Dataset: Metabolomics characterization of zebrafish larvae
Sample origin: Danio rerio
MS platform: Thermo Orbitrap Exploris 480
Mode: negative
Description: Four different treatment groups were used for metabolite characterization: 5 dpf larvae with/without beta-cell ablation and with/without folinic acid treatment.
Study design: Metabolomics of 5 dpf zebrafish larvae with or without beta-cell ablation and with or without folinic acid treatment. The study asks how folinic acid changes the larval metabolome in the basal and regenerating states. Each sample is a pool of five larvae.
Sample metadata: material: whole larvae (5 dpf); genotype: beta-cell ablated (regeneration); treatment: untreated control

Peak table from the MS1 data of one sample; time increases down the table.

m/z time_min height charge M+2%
167.837 1.26 1.6e5 - -
381.843 1.26 7.4e4 - -
77.015 1.26 5.9e4 - -
161.936 1.26 5.6e4 - -
88.004 1.29 3.7e5 - -
103.015 1.30 5.2e4 - -
159.939 1.31 1.2e5 - -
241.031 1.31 7.9e4 - -
171.832 1.33 1.1e5 - -
137.892 1.33 6.8e4 - -
104.025 1.34 2.4e5 - -
95.025 1.34 2.3e5 - -
130.957 1.35 9.7e4 - -
102.957 1.35 5.4e4 - -
102.020 1.36 8.3e4 - -
236.953 1.40 3.5e5 - -
304.979 1.40 1.2e5 - -
195.906 1.40 1.1e5 - -
272.883 1.40 9.7e4 - -
104.025 1.42 2.6e5 - -
118.927 1.44 7.7e4 - -
238.913 1.45 9.0e4 - -
244.985 1.45 5.4e4 - -
202.090 1.47 6.1e4 - -
100.934 1.48 3.3e5 - -
120.032 1.48 1.8e5 - -
202.091 1.48 6.2e4 - -
162.982 1.50 6.2e4 - -
137.986 1.53 5.5e4 - -
95.025 1.55 2.4e5 - -
174.982 1.56 9.3e4 - -
104.025 1.57 2.9e5 - -
173.004 1.57 1.6e5 - -
175.001 1.57 6.4e4 - -
88.004 1.58 4.0e5 - -
120.032 1.58 2.0e5 - -
202.066 1.58 6.2e4 - -
118.927 1.62 7.2e4 - -
103.015 1.62 6.3e4 - -
208.935 1.63 1.2e5 - -
160.999 1.63 7.8e4 - -
830.611 1.67 1.0e5 - -
304.979 1.68 9.1e4 - -
232.925 1.68 6.7e4 - -
280.124 1.68 5.2e4 2 -
284.522 1.68 5.2e4 - -
144.992 1.68 5.0e4 - -
117.929 1.69 2.5e5 - -
145.973 1.71 1.5e5 - -
118.927 1.71 6.9e4 - -
171.027 1.73 1.3e5 - -
228.984 1.73 5.4e4 - -
96.970 1.74 2.1e5 - -
298.943 1.76 3.3e5 - -
744.555 1.76 7.5e4 - -
829.607 1.77 1.8e5 - -
251.969 1.77 1.4e5 - -
130.087 1.77 5.9e4 - -
210.064 1.78 3.1e5 - -
666.086 1.78 1.2e5 - -
118.043 1.78 6.9e4 - -
426.055 1.79 3.4e5 - -
463.050 1.79 3.1e5 - -
109.986 1.79 1.7e5 - -
179.883 1.79 1.5e5 - -
254.961 1.79 1.1e5 - -
214.852 1.79 1.0e5 - -
98.949 1.80 1.7e5 - -
296.119 1.80 1.2e5 - -
337.076 1.80 9.1e4 - -
252.968 1.80 7.4e4 - -
203.057 1.81 4.4e5 2 -
307.065 1.81 1.0e5 - -
106.986 1.81 5.5e4 - -
337.205 1.83 2.9e5 - -
263.132 1.83 1.9e5 - -
525.326 1.83 1.7e5 - -
243.567 1.83 1.2e5 - -
485.282 1.83 1.1e5 - -
200.011 1.83 9.7e4 - -
196.049 1.84 3.9e5 2 -
301.112 1.84 2.2e5 - -
321.211 1.84 1.8e5 - -
379.156 1.84 1.8e5 - -
255.088 1.84 1.7e5 - -
266.588 1.84 1.3e5 - -
411.094 1.84 1.2e5 - -
489.277 1.84 1.2e5 - -
245.049 1.84 1.1e5 - -
226.179 1.84 6.1e4 - -
353.200 1.85 5.5e5 - -
637.361 1.85 1.8e5 1 -
393.172 1.85 1.8e5 - -
425.109 1.85 1.2e5 - -
295.122 1.85 9.9e4 - -
83.025 1.85 7.8e4 - -
91.030 1.85 6.9e4 - -
283.138 1.86 3.2e5 - -
316.040 1.86 3.0e5 - -
397.226 1.86 2.9e5 - -
